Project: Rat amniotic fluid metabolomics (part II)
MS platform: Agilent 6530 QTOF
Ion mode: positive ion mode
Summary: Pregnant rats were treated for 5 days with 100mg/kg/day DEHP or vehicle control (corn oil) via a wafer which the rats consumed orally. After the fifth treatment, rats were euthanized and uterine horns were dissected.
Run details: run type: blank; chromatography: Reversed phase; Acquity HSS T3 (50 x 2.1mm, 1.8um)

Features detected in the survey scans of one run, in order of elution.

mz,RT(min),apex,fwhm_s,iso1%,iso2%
504.243,20.35,4.1e3,5,-,-
921.617,20.35,4.0e3,3,60,21
291.193,20.36,7.6e3,5,16,-
332.330,20.36,6.3e3,7,-,-
937.582,20.36,4.2e3,4,75,22
371.221,20.38,6.0e3,5,-,-
421.223,20.40,3.6e3,5,-,-
446.325,20.40,3.7e3,5,-,-
383.220,20.42,1.0e4,6,28,-
355.261,20.43,1.0e4,5,-,-
224.126,20.44,1.3e4,6,26,-
373.273,20.45,1.8e4,5,27,-
431.277,20.45,1.6e4,5,-,-
224.125,20.45,1.2e4,5,27,-
356.264,20.45,1.1e4,5,28,-
140.993,20.45,6.5e3,100,-,-
273.148,20.45,4.8e3,5,22,-
505.277,20.50,8.9e3,5,33,11
271.242,20.50,6.2e3,5,23,-
521.243,20.50,4.7e3,5,-,-
163.075,20.51,7.3e3,9,16,-
582.252,20.53,4.8e3,4,-,-
237.149,20.53,3.9e3,4,-,-
432.309,20.53,3.7e3,5,-,-
375.289,20.55,3.7e3,4,28,-
357.279,20.55,2.2e4,4,29,-
398.327,20.55,1.7e4,10,29,6
282.279,20.55,9.1e3,4,-,-
477.253,20.55,7.0e3,5,32,-
322.271,20.55,6.3e3,5,-,-
355.227,20.57,1.3e4,5,26,-
373.238,20.58,5.1e3,5,34,-
289.155,20.60,1.0e4,4,18,-
142.975,20.60,4.4e3,23,-,-
110.009,20.63,7.0e3,359,-,-
279.161,20.67,2.6e4,5,17,-
149.023,20.67,1.1e4,5,-,-
57.070,20.67,7.1e3,5,-,-
579.294,20.67,6.8e3,4,31,-
363.113,20.67,5.9e3,4,18,-
583.257,20.67,4.5e3,5,-,-
200.084,20.68,4.9e3,4,25,-
267.175,20.72,4.6e3,4,15,-
488.270,20.73,2.2e4,5,31,8
289.155,20.73,1.1e4,4,16,-
265.154,20.73,9.5e3,5,33,-
414.301,20.73,7.2e3,4,-,-
469.297,20.73,7.0e3,4,69,-
235.633,20.74,1.1e4,5,31,-
339.252,20.74,5.7e3,7,24,-
313.147,20.75,6.9e3,6,-,-
313.144,20.75,6.4e3,4,25,-
129.027,20.78,3.6e3,110,-,-
126.985,20.80,2.0e4,710,-,-
365.211,20.81,1.2e4,11,26,-
332.263,20.83,7.1e3,5,-,-
57.071,20.83,3.7e3,5,-,-
373.235,20.84,2.2e4,6,23,6
205.086,20.84,1.7e4,4,14,-
579.293,20.84,1.4e4,3,36,-
149.023,20.84,1.3e4,4,12,-
179.570,20.84,7.7e3,5,23,-
363.112,20.84,6.5e3,4,23,-
200.084,20.84,6.3e3,4,29,-
455.313,20.85,6.9e3,4,28,9
415.318,20.85,4.6e3,5,-,-
389.232,20.85,4.2e3,17,-,-
142.974,20.91,3.6e3,4,-,-
129.980,20.95,1.0e4,594,-,-
397.236,20.97,7.2e3,4,-,-
302.305,20.98,1.7e4,4,21,-
277.215,20.98,6.9e3,5,-,-
317.209,20.99,6.9e3,6,-,-
378.241,21.00,1.8e4,8,24,-
393.262,21.03,5.6e3,4,26,-
446.324,21.05,7.1e3,5,34,-
373.235,21.05,2.0e4,4,22,-
279.227,21.08,6.2e3,4,-,-
266.144,21.08,3.7e3,3,-,-
448.342,21.10,2.2e4,4,29,7
333.203,21.11,1.5e4,4,19,-
341.211,21.11,4.7e3,5,25,-
349.171,21.12,7.5e3,5,-,-
127.985,21.12,5.7e3,367,-,-
311.221,21.12,3.9e3,8,-,-
397.236,21.13,8.0e3,12,33,-
253.216,21.13,6.3e3,8,-,-
142.980,21.15,4.1e3,24,-,-
265.178,21.16,1.3e4,6,21,-
365.210,21.17,1.7e4,7,29,-
358.277,21.18,1.3e4,4,-,-
540.365,21.18,9.1e3,5,33,9
289.660,21.18,7.7e3,5,35,-
562.348,21.18,5.7e3,5,38,12
299.257,21.18,3.6e3,4,-,-
355.223,21.19,9.5e3,3,-,-
198.625,21.19,9.2e3,4,30,-
178.113,21.19,8.0e3,3,-,-
309.210,21.19,6.6e3,5,-,-
359.276,21.19,3.6e3,2,-,-
269.210,21.20,7.3e3,4,19,-
402.358,21.22,4.9e3,4,-,-
143.992,21.24,1.0e4,71,-,-
301.216,21.24,4.1e3,8,24,-
393.309,21.25,6.2e3,3,23,-
371.327,21.25,4.4e3,5,-,-
372.347,21.25,1.2e4,4,33,-
413.269,21.25,4.2e3,5,-,-
383.224,21.26,6.4e3,6,-,-
116.986,21.29,1.3e4,266,-,-
237.118,21.29,5.8e3,4,-,-
278.143,21.30,8.3e3,4,-,-
283.127,21.30,4.0e3,3,-,-
422.324,21.31,8.6e3,4,28,-
492.305,21.32,4.3e3,5,-,-
295.225,21.35,2.3e4,4,-,-
296.233,21.35,5.1e3,4,-,-
249.183,21.35,4.4e3,9,-,-
474.356,21.35,3.6e3,3,-,-
352.220,21.35,3.6e3,4,-,-
255.231,21.36,1.0e4,4,21,-
311.194,21.36,8.6e3,4,-,-
247.226,21.37,5.8e3,4,-,-
88.953,21.37,3.8e3,351,-,-
369.249,21.37,3.6e3,8,-,-
158.010,21.38,7.2e3,806,-,-
450.359,21.40,1.4e4,3,32,-
333.203,21.40,4.6e3,13,-,-
115.958,21.40,4.6e3,111,-,-
331.262,21.40,3.9e3,2,-,-
339.247,21.40,3.9e3,7,-,-
289.179,21.41,4.7e3,7,-,-
142.985,21.41,4.4e3,17,-,-
397.237,21.42,8.6e3,4,29,-
214.918,21.42,3.6e3,71,-,-
373.237,21.42,3.6e3,6,26,-
421.234,21.43,1.3e4,4,19,-
299.142,21.43,6.1e3,7,23,22
399.251,21.43,4.7e3,4,-,-
360.361,21.43,4.0e3,4,-,-
301.216,21.44,9.0e3,4,26,-
341.211,21.44,8.9e3,4,27,-
329.154,21.44,5.0e3,6,-,-
337.109,21.44,4.9e3,4,25,-
323.247,21.45,4.6e3,14,-,-
317.209,21.45,2.0e4,7,24,-
398.362,21.45,1.1e4,4,29,-
313.236,21.48,1.6e4,4,20,-
613.266,21.49,1.8e4,6,50,16
623.342,21.49,1.1e4,4,38,-
583.755,21.49,1.1e4,4,13,-
631.277,21.49,8.6e3,6,38,12
667.275,21.49,8.1e3,6,43,13
581.241,21.49,7.7e3,6,53,-
659.274,21.49,6.5e3,6,41,-
605.238,21.49,4.9e3,6,44,-
140.961,21.49,3.8e3,15,-,-
369.145,21.50,7.2e3,4,-,-
318.211,21.50,4.0e3,4,-,-
448.340,21.50,1.5e4,3,28,13
333.198,21.50,8.3e3,4,25,-
376.219,21.50,4.4e3,4,-,-
337.116,21.50,4.3e3,4,-,-
179.607,21.50,3.6e3,4,-,-
315.192,21.52,1.1e4,3,-,-
144.980,21.52,3.7e3,10,-,-
547.188,21.53,4.2e3,3,-,-
551.193,21.54,1.1e4,3,-,-
278.640,21.54,8.3e3,7,-,-
303.231,21.54,6.2e3,8,-,-
531.222,21.54,6.1e3,6,33,-
463.236,21.54,4.4e3,6,35,-
401.748,21.54,4.3e3,4,57,-
518.324,21.55,1.6e4,7,-,-
540.308,21.55,1.1e4,7,30,-
306.098,21.55,4.9e3,7,-,-
284.125,21.55,6.7e3,4,-,-
552.260,21.56,1.9e4,4,37,11
957.590,21.56,1.6e4,3,52,18
104.107,21.56,1.5e4,4,-,-
295.609,21.56,1.2e4,4,29,-
283.133,21.56,1.2e4,2,28,-
262.618,21.56,1.2e4,4,-,-
471.282,21.56,1.1e4,4,-,-
548.251,21.56,8.0e3,5,-,-
255.629,21.56,7.6e3,4,28,-
506.265,21.56,7.1e3,4,44,-
261.618,21.56,6.6e3,4,32,-
498.273,21.56,6.5e3,3,55,-
558.277,21.56,6.4e3,5,34,-
337.839,21.56,6.2e3,3,54,-
774.406,21.56,6.0e3,4,52,-
720.931,21.56,5.2e3,3,69,-
477.772,21.56,4.6e3,3,34,-
263.618,21.56,4.5e3,5,-,-
282.131,21.56,4.1e3,3,-,-
507.753,21.56,3.9e3,4,-,-
472.278,21.57,5.1e3,5,-,-
263.616,21.57,4.4e3,5,-,-
281.630,21.57,3.9e3,4,-,-
285.128,21.57,3.6e3,6,-,-
416.316,21.59,8.1e3,4,39,-
456.309,21.59,4.4e3,4,42,-
564.307,21.60,2.5e4,3,36,10
290.640,21.60,1.7e4,3,-,-
467.278,21.60,1.1e4,4,-,-
445.298,21.60,6.8e3,5,34,-
449.778,21.60,5.0e3,3,-,-
341.210,21.61,1.2e4,4,23,-
431.252,21.61,8.0e3,4,32,-
311.197,21.61,5.7e3,4,-,-
255.231,21.61,5.0e3,3,19,-
409.747,21.61,3.8e3,6,-,-
295.225,21.62,2.8e4,4,22,-
477.256,21.62,1.3e4,3,35,-
317.210,21.62,9.8e3,5,-,-
322.269,21.62,7.5e3,2,-,-
323.256,21.62,6.4e3,4,-,-
476.366,21.62,4.8e3,4,-,-
397.238,21.62,4.8e3,5,40,-
196.609,21.62,3.7e3,5,-,-
277.216,21.63,1.4e4,4,21,-
369.161,21.63,5.8e3,3,-,-
313.236,21.63,5.5e3,4,-,-
176.097,21.63,4.3e3,4,-,-
339.254,21.63,3.9e3,4,-,-
281.214,21.64,7.8e3,4,-,-
500.281,21.64,7.0e3,4,-,-
304.235,21.64,5.0e3,4,-,-
293.210,21.65,8.5e3,5,26,-
551.193,21.66,2.0e4,4,35,-
263.133,21.66,1.1e4,3,-,-
323.249,21.66,6.7e3,4,-,-
529.212,21.66,5.6e3,4,34,-
307.231,21.66,5.2e3,5,-,-
140.961,21.66,4.0e3,18,-,-
315.194,21.67,9.7e3,4,-,-
452.373,21.67,9.4e3,3,-,-
304.158,21.67,5.1e3,4,-,-
144.980,21.67,3.6e3,29,-,-
347.222,21.68,3.7e3,14,-,-
373.232,21.69,3.9e3,6,32,-
293.221,21.70,6.1e3,3,-,-
429.295,21.70,5.9e3,3,-,-
511.322,21.70,5.6e3,4,47,-
168.097,21.70,5.2e3,4,-,-
487.304,21.70,3.9e3,3,-,-
345.238,21.70,3.9e3,3,-,-
183.601,21.71,2.2e4,3,19,-
256.085,21.71,1.8e4,4,-,-
215.059,21.71,1.7e4,4,-,-
304.246,21.71,1.7e4,3,-,-
69.070,21.71,1.3e4,4,-,-
332.279,21.71,1.1e4,4,-,-
325.180,21.71,9.6e3,5,-,-
318.263,21.71,7.9e3,4,-,-
168.030,21.71,5.7e3,2,-,-
306.696,21.71,3.7e3,3,-,-
287.221,21.71,1.8e4,4,20,-
297.242,21.71,1.0e4,4,22,-
204.115,21.71,8.6e3,3,22,-
484.320,21.71,8.1e3,4,-,-
359.736,21.71,3.8e3,2,-,-
431.250,21.72,2.0e4,3,30,-
236.640,21.72,1.9e4,3,33,-
227.635,21.72,9.4e3,3,-,-
421.746,21.72,6.8e3,3,53,-
369.383,21.72,6.4e3,4,35,-
412.273,21.72,6.1e3,3,-,-
490.264,21.72,5.8e3,3,-,-
807.571,21.72,5.8e3,3,52,-
410.322,21.72,5.2e3,3,-,-
168.099,21.72,4.7e3,6,-,-
701.495,21.72,3.8e3,3,49,-
474.785,21.73,8.3e3,3,82,-
287.627,21.73,5.1e3,5,-,-
292.158,21.73,3.9e3,2,-,-
602.279,21.73,3.8e3,6,-,-
455.322,21.75,1.5e4,4,30,-
486.785,21.75,5.6e3,3,-,-
487.297,21.75,4.6e3,4,-,-
451.274,21.75,3.6e3,5,-,-
477.315,21.76,2.7e4,5,27,14
439.309,21.76,1.8e4,3,-,-
327.151,21.76,1.4e4,4,24,-
327.231,21.76,1.0e4,11,29,-
281.243,21.76,8.7e3,4,-,-
247.146,21.76,8.0e3,4,36,-
326.166,21.76,6.5e3,3,-,-
300.127,21.76,6.5e3,4,47,-
271.160,21.76,6.3e3,5,-,-
365.216,21.76,6.1e3,3,-,-
450.755,21.76,5.1e3,4,-,-
583.260,21.76,4.5e3,6,42,-
307.120,21.76,4.2e3,2,-,-
439.762,21.76,4.1e3,3,-,-
397.701,21.76,3.8e3,4,-,-
298.625,21.76,3.8e3,3,-,-
437.319,21.76,3.6e3,4,-,-
285.138,21.76,2.1e4,4,-,-
476.279,21.76,1.5e4,5,-,-
298.137,21.76,1.2e4,3,-,-
561.298,21.76,1.2e4,3,59,-
140.583,21.76,1.0e4,4,-,-
549.298,21.76,1.0e4,4,61,-
409.702,21.76,6.9e3,3,53,-
296.131,21.76,6.9e3,3,26,-
299.626,21.76,6.8e3,4,-,-
626.277,21.76,5.3e3,3,44,-
480.311,21.76,4.7e3,4,42,-
286.137,21.76,4.6e3,4,-,-
296.209,21.76,4.0e3,4,-,-
528.293,21.76,3.9e3,3,-,-
284.151,21.76,3.8e3,4,-,-
780.449,21.76,3.7e3,3,59,-
394.327,21.76,3.7e3,3,-,-
473.253,21.77,2.4e4,4,28,-
400.378,21.77,1.2e4,4,31,-
515.770,21.77,8.2e3,3,37,-
689.393,21.77,6.0e3,3,39,-
257.616,21.77,5.2e3,3,33,-
402.240,21.77,5.0e3,7,-,-
385.377,21.77,3.7e3,4,-,-
512.335,21.78,1.3e4,4,-,-
257.226,21.78,1.1e4,4,22,-
265.625,21.78,9.5e3,4,-,-
535.224,21.78,7.2e3,2,-,-
307.230,21.78,5.7e3,2,-,-
503.334,21.78,5.1e3,13,-,-
503.769,21.78,4.2e3,4,31,-
500.279,21.79,2.1e4,3,-,-
534.317,21.79,1.2e4,3,-,-
501.291,21.79,7.6e3,3,-,-
230.119,21.79,5.0e3,9,30,-
209.606,21.79,4.6e3,6,-,-
459.239,21.79,4.5e3,5,-,-
260.639,21.80,1.8e4,4,-,-
269.618,21.80,1.0e4,4,35,-
505.326,21.80,1.0e4,4,39,-
323.251,21.80,7.5e3,6,-,-
286.236,21.80,4.4e3,4,-,-
308.222,21.80,3.8e3,4,-,-
260.641,21.81,1.9e4,4,-,-
281.246,21.81,1.3e4,3,-,-
299.258,21.81,6.8e3,4,22,-
261.147,21.81,6.8e3,3,-,-
337.222,21.81,1.5e4,3,25,-
491.771,21.81,4.3e3,5,-,-
415.764,21.82,1.0e4,4,25,-
355.190,21.82,7.4e3,3,-,-
525.296,21.82,6.9e3,4,54,-
537.315,21.82,6.2e3,4,-,-
426.756,21.82,5.7e3,6,-,-
507.311,21.82,4.2e3,6,-,-
578.277,21.83,1.8e4,5,36,-
522.287,21.83,8.7e3,3,49,-
574.266,21.83,8.6e3,5,32,42
524.290,21.83,7.8e3,3,53,-
268.637,21.83,7.7e3,5,-,-
584.292,21.83,6.5e3,5,-,-
274.124,21.83,5.2e3,5,-,-
987.639,21.83,4.9e3,3,57,-
524.785,21.83,3.8e3,5,-,-
568.253,21.83,3.7e3,5,-,-
308.615,21.84,9.4e3,5,34,-
276.625,21.84,8.5e3,5,-,-
532.280,21.84,8.5e3,4,38,-
274.628,21.84,7.9e3,5,-,-
759.953,21.84,6.5e3,3,90,-
523.294,21.84,4.8e3,2,-,-
258.650,21.84,4.6e3,4,41,-
355.518,21.84,3.6e3,3,-,-
293.214,21.85,4.7e3,2,-,-
452.278,21.86,1.0e4,3,-,-
168.984,21.86,5.0e3,100,-,-
245.616,21.86,4.8e3,4,-,-
281.244,21.86,4.8e3,2,-,-
521.315,21.86,4.3e3,4,-,-
417.751,21.86,1.5e4,3,45,-
295.224,21.86,7.8e3,4,-,-
255.231,21.86,4.1e3,4,-,-
427.260,21.86,3.9e3,4,81,-
359.191,21.87,2.0e4,4,19,-
285.221,21.87,1.0e4,3,23,-
191.606,21.87,5.6e3,3,-,-
327.236,21.87,5.4e3,5,-,-
493.802,21.87,4.9e3,4,-,-
325.216,21.87,3.9e3,5,-,-
477.319,21.88,2.4e4,3,31,12
345.239,21.88,2.0e4,5,-,-
247.146,21.88,8.8e3,3,26,-
493.293,21.88,5.1e3,3,-,-
373.236,21.88,5.0e3,10,-,-
346.247,21.88,4.7e3,6,-,-
437.323,21.88,4.5e3,3,-,-
353.256,21.88,4.3e3,2,-,-
360.193,21.88,4.1e3,5,-,-
369.241,21.89,1.7e4,4,29,-
469.266,21.89,9.3e3,4,31,-
481.793,21.89,6.8e3,4,37,-
